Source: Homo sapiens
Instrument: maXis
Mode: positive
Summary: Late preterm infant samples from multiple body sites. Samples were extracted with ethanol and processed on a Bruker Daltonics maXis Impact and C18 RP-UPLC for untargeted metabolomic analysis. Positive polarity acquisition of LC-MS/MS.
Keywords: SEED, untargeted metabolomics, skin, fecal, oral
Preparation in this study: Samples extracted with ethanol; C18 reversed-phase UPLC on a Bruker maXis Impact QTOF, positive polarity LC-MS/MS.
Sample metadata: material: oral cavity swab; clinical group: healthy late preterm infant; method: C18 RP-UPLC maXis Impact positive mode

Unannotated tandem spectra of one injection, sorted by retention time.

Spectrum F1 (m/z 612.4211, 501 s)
strong (>30%): 612.4180
medium (5-30%): 609.3447
weak (<5%): 81.0726 117.0918 133.1012 143.0361 175.1327 180.9898 245.1054 267.1579 269.1390 315.1002 317.1725 337.1103 609.4036 610.3447 610.4070

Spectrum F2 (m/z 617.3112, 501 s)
strong (>30%): 540.0099 617.3104
medium (5-30%): 179.0688 259.0368 269.1367 315.0992 316.1010 317.1732 389.1724 393.9730 413.9781 415.9731 455.9916 475.9944 477.9929 543.2422 558.0161 561.2499 613.9230 614.4331 615.4353
weak (<5%): 275.0317 289.9471 331.0916 333.1089 351.1408 351.9615 390.1762

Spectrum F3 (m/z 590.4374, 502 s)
strong (>30%): 117.0923 143.0334 233.0895 245.1052 379.2146 397.2223 411.3702 533.2505 587.4181
medium (5-30%): 87.0461 125.1000 171.0302 175.1315 180.9891 189.0410 227.0917 295.1506 321.1891 323.1466 337.1092 380.2152 429.3718 588.4104

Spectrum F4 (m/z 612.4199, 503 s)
strong (>30%): 612.4185
weak (<5%): 99.0104 117.0907 123.1183 175.1389 179.0717 180.9884 209.0592 259.0370 269.1400 283.2657 295.1874 295.2391 315.0957 317.1755 318.1750 331.0984 389.2556 505.3336 609.3441 609.3959 610.3461

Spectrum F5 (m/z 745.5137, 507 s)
strong (>30%): 745.5107
weak (<5%): 184.0750 309.2824 310.2908 311.2887 337.1060 365.1333 431.2890 742.5021 743.4385 743.4744 743.5139

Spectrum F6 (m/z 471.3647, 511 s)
strong (>30%): 471.3673
medium (5-30%): 121.1021 469.3654
weak (<5%): 147.1170 469.3146

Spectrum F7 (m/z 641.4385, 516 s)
strong (>30%): 641.4393
medium (5-30%): 325.2007 337.1072
weak (<5%): 117.0923 127.1130 157.1204 175.1355 189.1127 215.1458 227.1283 233.1767 291.2163 297.2797 313.2037 326.2021 331.2127 338.1148 389.2508 397.2240 447.2956 505.3339 563.3766 621.4198 625.4385 638.4131 638.9250 639.3931 639.4361

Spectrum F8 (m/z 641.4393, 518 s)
strong (>30%): 641.4384
medium (5-30%): 325.1991 337.1052
weak (<5%): 117.0910 157.1037 175.1332 303.1427 305.1558 313.2054 326.2031 338.1075 389.2554 390.2560 447.2974 503.3235 505.3349 506.3422 563.3781 621.4171 623.4223 638.4385 639.4000 639.4420

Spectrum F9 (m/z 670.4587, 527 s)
strong (>30%): 670.4606
weak (<5%): 117.0918 157.1225 175.1334 186.1262 233.1744 313.1985 337.1085 365.1403 371.2466 389.2521 447.2884 505.3261 621.4277 667.4509 667.5151 668.4612 668.5276

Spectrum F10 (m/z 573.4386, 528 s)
strong (>30%): 573.4366
medium (5-30%): 261.1104 337.1084 338.1068 365.1398 571.4142
weak (<5%): 366.1454 571.3763

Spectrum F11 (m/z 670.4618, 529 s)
strong (>30%): 670.4611
weak (<5%): 99.0813 117.0914 157.1199 175.1334 186.1272 233.1773 313.2009 331.2116 337.1070 365.1440 371.2331 387.2328 389.2517 447.2915 505.3423 506.3469 563.3839 564.3839 621.4219 622.4225 667.3647 667.4522 667.5150 668.5179

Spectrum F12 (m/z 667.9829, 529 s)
strong (>30%): 117.0909 157.1028 175.1343 186.1274 215.1481 233.1789 255.1557 313.2001 337.1024 365.1370 371.2411 389.2488 447.2977 448.2958 505.3457 506.3380 563.3827 564.3854 665.4358 666.4276
medium (5-30%): 115.0773 176.1364 195.1383

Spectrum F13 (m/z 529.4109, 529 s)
strong (>30%): 529.4111
medium (5-30%): 527.3713
weak (<5%): 133.1021 187.1500

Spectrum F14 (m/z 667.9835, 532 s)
strong (>30%): 99.0825 115.0764 117.0910 175.1327 233.1756 278.9892 325.2035 337.1093 365.1383 389.2553 407.2148 447.2960 448.2955 505.3419 563.3900 621.4166 664.4709 665.4902
medium (5-30%): 157.1065 329.1975 338.1082 409.1304 564.3870 622.4238 665.4020 666.4336

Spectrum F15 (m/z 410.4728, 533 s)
strong (>30%): 410.4750
medium (5-30%): 105.0342 186.2234

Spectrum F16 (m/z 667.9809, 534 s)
strong (>30%): 115.0754 337.1036 365.1351 459.3229 665.4634
medium (5-30%): 117.0916 175.1397 215.0170 351.1331 389.2515 445.2827 447.2975 460.3280 505.3350 621.4261 664.4510 665.4130 666.4167

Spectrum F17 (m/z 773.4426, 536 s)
strong (>30%): 459.3263 460.3301
medium (5-30%): 337.1070 461.3332

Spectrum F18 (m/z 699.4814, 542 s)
strong (>30%): 699.4804
weak (<5%): 99.0824 115.0789 117.0910 157.1041 157.1214 175.1345 184.0737 186.1248 233.1723 244.1644 291.2161 313.2027 331.2093 337.1036 389.2541 390.2576 429.2850 447.2948 448.2938 487.3383 505.3376 506.3383 563.3779 621.4237 679.4686 696.4714 697.4599

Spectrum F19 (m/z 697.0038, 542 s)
strong (>30%): 117.0916 175.1333 233.1739 389.2525 447.2927 505.3395 621.4249 679.4599 693.4595 694.4615 695.4708
medium (5-30%): 115.0769 157.1065 186.1254 215.1455 255.1544 291.2241 313.2069 331.2088 337.1026 371.2431 390.2585 401.2221 445.2861 487.3264 506.3453 563.3795 564.3829

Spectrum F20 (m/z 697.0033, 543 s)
strong (>30%): 117.0921 175.1316 389.2498 447.2915 505.3396 693.4585 694.4607 695.4669
medium (5-30%): 115.0734 157.1072 157.1193 177.1179 186.1248 215.1462 233.1748 291.2177 313.2014 331.2126 337.1068 390.2569 401.2301 437.2142 448.2975 506.3489 563.3788 619.3950 621.4218 679.4666

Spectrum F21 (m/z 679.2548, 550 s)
strong (>30%): 337.1060 365.1372
medium (5-30%): 338.1101 366.1396

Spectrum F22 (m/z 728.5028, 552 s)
strong (>30%): 728.5017
medium (5-30%): 725.5009 725.8372 726.1729 726.5040
weak (<5%): 99.0797 117.0916 157.1066 175.1347 186.1252 215.1429 233.1734 331.2089 337.1019 389.2540 390.2498 447.2933 503.3314 505.3413 563.3780 621.4161 622.4258 677.4405 679.4583 680.4687 724.9681 725.9778 726.8445

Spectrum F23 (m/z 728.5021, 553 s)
strong (>30%): 728.5031
medium (5-30%): 117.0916 725.5026 725.8362 726.1705
weak (<5%): 157.1056 157.1219 175.1335 186.1246 215.1454 233.1713 255.1560 313.2014 331.2106 337.1029 389.2527 390.2635 447.2914 505.3395 563.3770 564.3844 621.4189 679.4633 680.4627 724.9670 725.4008 726.5053 726.8362

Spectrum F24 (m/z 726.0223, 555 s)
strong (>30%): 99.0816 117.0916 175.1337 186.1227 233.1741 389.2538 447.2927 505.3367 563.3790 621.4197 679.4633 723.3956 724.4700
medium (5-30%): 115.0744 157.1040 157.1233 215.1463 291.2185 313.1989 331.2126 337.1083 371.2415 429.2822 448.3011 467.3103 506.3364 622.4279 724.4016

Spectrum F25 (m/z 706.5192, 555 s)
strong (>30%): 117.0920 365.1377
medium (5-30%): 87.0446 99.0816 108.0864 115.0757 137.1077 157.1235 166.1293 175.1319 184.0736 233.1750 337.1064 366.1412 703.4521
weak (<5%): 367.2693 702.9592 703.5114

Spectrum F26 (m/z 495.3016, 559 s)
strong (>30%): 495.3005
medium (5-30%): 337.1015

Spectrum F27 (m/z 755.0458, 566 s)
strong (>30%): 117.0920 157.1045 157.1212 175.1330 186.1244 233.1743 331.2112 389.2510 447.2949 448.2950 505.3345 563.3782 564.3832 621.4214 679.4609 737.5107
medium (5-30%): 81.0326 87.0456 99.0815 215.1456 244.1694 291.2148 313.2024 337.1027 506.3393 622.4160 680.4668 738.5084

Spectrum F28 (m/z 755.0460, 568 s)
strong (>30%): 117.0910 157.1036 175.1324 186.1235 233.1767 389.2520 447.2938 505.3359 563.3781 621.4199 679.4677 680.4617 737.5072
medium (5-30%): 115.0765 197.1145 215.1473 244.1682 291.2135 313.1996 331.2129 337.1065 390.2541 429.2889 445.2307 448.2987 506.3373 564.3833 622.4269

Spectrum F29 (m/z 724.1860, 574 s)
strong (>30%): 87.0466 115.0776 117.0909 157.1215 175.1339 233.1731 313.2016 351.2238 361.2769 380.2467 380.7469 389.2533 409.2731 438.2910 438.7949 447.2965 467.3124 467.8170 496.3279 496.8250 505.3369 525.3503 554.3823 563.3770 621.4219 679.4639 720.9934 722.4838

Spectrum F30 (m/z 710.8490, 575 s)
strong (>30%): 365.1368 366.1399
medium (5-30%): 87.0458 99.0810 108.0869 115.0735 117.0915 137.1071 166.1290 175.1343 233.1762 337.1043 367.1443 563.3801 707.4972
weak (<5%): 157.1221 447.2929 505.3383 621.4217

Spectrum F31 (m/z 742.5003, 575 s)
strong (>30%): 742.4988
medium (5-30%): 87.0459 337.1085
weak (<5%): 115.0761 117.0914 157.1208 175.1319 255.1573 447.2952 467.8031 475.2899 533.3343 619.4075 621.4227 720.0078 720.5056 737.4962 739.5137

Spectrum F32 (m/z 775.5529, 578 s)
strong (>30%): 115.0756 117.0916 157.1050 157.1232 175.1343 186.1256 233.1764 331.2089 389.2534 447.2948 505.3357 563.3773 621.4205 679.4603 737.5027
medium (5-30%): 81.0317 87.0449 99.0813 291.2155 313.1977 371.2419 390.2519 448.2956 506.3403 561.3617 564.3837 622.4222 680.4600

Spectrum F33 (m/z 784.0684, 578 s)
strong (>30%): 117.0917 157.1062 157.1220 175.1336 186.1252 233.1743 389.2532 447.2950 505.3359 563.3806 621.4188 622.4275 679.4631 737.5056
medium (5-30%): 99.0818 115.0768 184.0723 215.1466 244.1674 313.1989 331.2096 337.1061 448.2975 503.3199 506.3418 564.3784 680.4678 738.5073

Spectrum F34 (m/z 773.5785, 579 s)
strong (>30%): 115.0763 117.0918 157.1225 175.1338 233.1751 389.2507 447.2956 505.3363 563.3781 621.4173 679.4607 737.5061
medium (5-30%): 99.0814 108.0864 157.1049 186.1252 215.1595 313.1992 331.2051 371.2425 390.2589 445.2813 448.2952 503.3172 506.3406 564.3784 619.4039 680.4658

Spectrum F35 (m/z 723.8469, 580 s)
strong (>30%): 117.0914 157.1053 175.1327 233.1750 313.2038 337.1115 351.2226 389.2487 409.2631 409.7755 438.2867 438.7940 447.2864 467.3038 467.8181 496.3327 496.8310 505.3355 525.3478 525.8544 554.3726 554.8829 563.3826 621.4203 622.4148 679.4652 680.4660 721.5004

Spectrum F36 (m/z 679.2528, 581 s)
strong (>30%): 337.1055 365.1367
medium (5-30%): 338.1093 366.1387

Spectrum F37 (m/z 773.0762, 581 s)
strong (>30%): 115.0770 117.0911 157.1044 157.1230 175.1333 186.1239 233.1735 331.2106 389.2518 447.2971 505.3359 563.3764 621.4200 679.4620 737.5053 771.5193
medium (5-30%): 81.0332 99.0798 108.0865 313.1989 387.2364 448.2945 503.3214 506.3378 561.3681 619.4046 680.4615 738.5107

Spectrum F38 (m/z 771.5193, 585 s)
strong (>30%): 771.5226
medium (5-30%): 87.0463 99.0829 115.0748 117.0906 175.1333 337.1058 387.2353 417.2398 447.2904 505.3360 621.4112
weak (<5%): 157.1218 173.1167 203.1273 233.1767 329.2729 445.2794 475.2813 503.3176 533.3303 563.3806 564.3850 679.4742 737.5049 769.1846

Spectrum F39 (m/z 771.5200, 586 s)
strong (>30%): 771.5201
medium (5-30%): 87.0441 115.0774 337.1076 447.2930
weak (<5%): 99.0826 117.0924 200.1206 313.2010 387.2385 389.2455 503.3189 505.3393 563.3773 621.4288 748.4963 751.4423 769.1868 769.4260

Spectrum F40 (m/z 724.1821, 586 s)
strong (>30%): 87.0470 108.0855 117.0929 157.1083 186.1254 337.1020 351.2191 389.2530 409.2678 438.2890 447.2902 467.3061 496.3310 525.3453 554.8815 583.3991 679.4675
medium (5-30%): 115.0764 175.1302 215.1476 361.2740 380.2473 554.3716 583.9017

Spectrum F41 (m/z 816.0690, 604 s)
strong (>30%): 124.0874 337.1054 365.1367 622.0305
medium (5-30%): 125.0863 149.0606 158.1549 163.0760 217.1053 261.8956 338.1086 366.1396 623.0330
weak (<5%): 161.9706 233.0789 261.1119 679.2530

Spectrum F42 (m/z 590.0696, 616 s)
strong (>30%): 590.0686
medium (5-30%): 203.0947 232.1114
weak (<5%): 115.0753 117.0929 155.0806 174.0718 175.0699 175.1323 191.0224 204.0908 207.0160 209.0307 247.0488 249.0626 262.1337 307.1044 313.1971 331.2155 365.1491 371.2430 389.2499 423.1916 447.2914 467.3105 505.3364 539.2805 563.3808

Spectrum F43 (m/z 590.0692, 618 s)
strong (>30%): 590.0688
medium (5-30%): 174.0716 389.2550 505.3340 563.3748
weak (<5%): 117.0932 203.0914 209.0327 232.1160 233.1158 247.0490 249.0641 261.1331 305.0926 313.2020 331.2114 365.1504 387.2389 409.2660 423.1891 429.2894 438.2947 447.2946 467.3124 481.2318 506.3399 539.2703 554.3691

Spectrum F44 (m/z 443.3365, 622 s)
strong (>30%): 443.3339
medium (5-30%): 179.0687 259.0357 315.1022 389.1690
weak (<5%): 333.1011

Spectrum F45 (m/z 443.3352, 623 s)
strong (>30%): 443.3366
medium (5-30%): 179.0677 389.1734
weak (<5%): 259.0309 315.0985 333.1109 441.3163

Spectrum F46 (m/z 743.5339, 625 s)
strong (>30%): 99.0817 117.0891 157.1232 175.1340 186.1279 203.0936 233.1757 313.1970 337.1061 380.2480 380.7492 389.2531 409.2738 438.2922 438.7954 447.2891 467.3085 467.8150 496.3331 505.3351 525.8487 554.3720 554.8818 563.3746 621.4223 679.4726 680.4689 737.5045

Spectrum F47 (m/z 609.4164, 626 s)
strong (>30%): 609.4149
medium (5-30%): 389.2532 447.2924
weak (<5%): 117.0895 155.0797 174.0707 175.1308 186.1244 203.0940 232.1125 233.1093 261.1333 299.1624 313.2007 322.2007 331.2134 351.2257 365.1454 371.2422 409.2724 409.7684 438.2919 467.3090 496.3329 505.3338 506.3370 525.3557 563.3773

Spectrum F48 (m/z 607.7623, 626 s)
strong (>30%): 117.0921 175.1338 186.1241 203.0900 232.1154 233.1772 249.0641 261.1324 313.2003 322.1979 342.2216 351.2228 365.1349 371.2491 380.2440 389.2477 409.2696 438.2821 438.7869 447.2888 448.2986 496.8278 505.3378 506.3444 525.3560 539.2734 563.3830 603.4148

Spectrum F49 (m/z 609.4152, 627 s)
strong (>30%): 609.4166
medium (5-30%): 389.2530 447.2942 505.3379 563.3768
weak (<5%): 99.0827 115.0756 117.0910 157.1032 174.0731 175.1350 186.1240 203.0943 232.1147 233.1750 247.0473 249.0615 261.1349 313.1982 331.2089 351.2234 365.1451 380.2476 409.2653 438.2908 467.3095 481.2293 554.3680

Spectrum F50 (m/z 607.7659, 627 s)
strong (>30%): 117.0913 174.0716 203.0950 204.0918 261.1380 313.2007 371.2425 380.2495 389.2527 409.2664 429.2849 445.2738 447.2948 467.3117 505.3384 525.3604 554.3770 563.3763
medium (5-30%): 155.0770 175.0706 186.1244 232.1146 255.1520 438.2948 438.7935 481.2285 496.3358 564.3798

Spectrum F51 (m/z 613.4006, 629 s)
strong (>30%): 609.7491 610.0827 610.4193
medium (5-30%): 174.0744 203.0916 232.1152 233.1119 249.0616 305.0902 481.2354 539.2734 610.7504
weak (<5%): 209.0291 307.1010 365.1464 505.3340 609.4194 611.0933
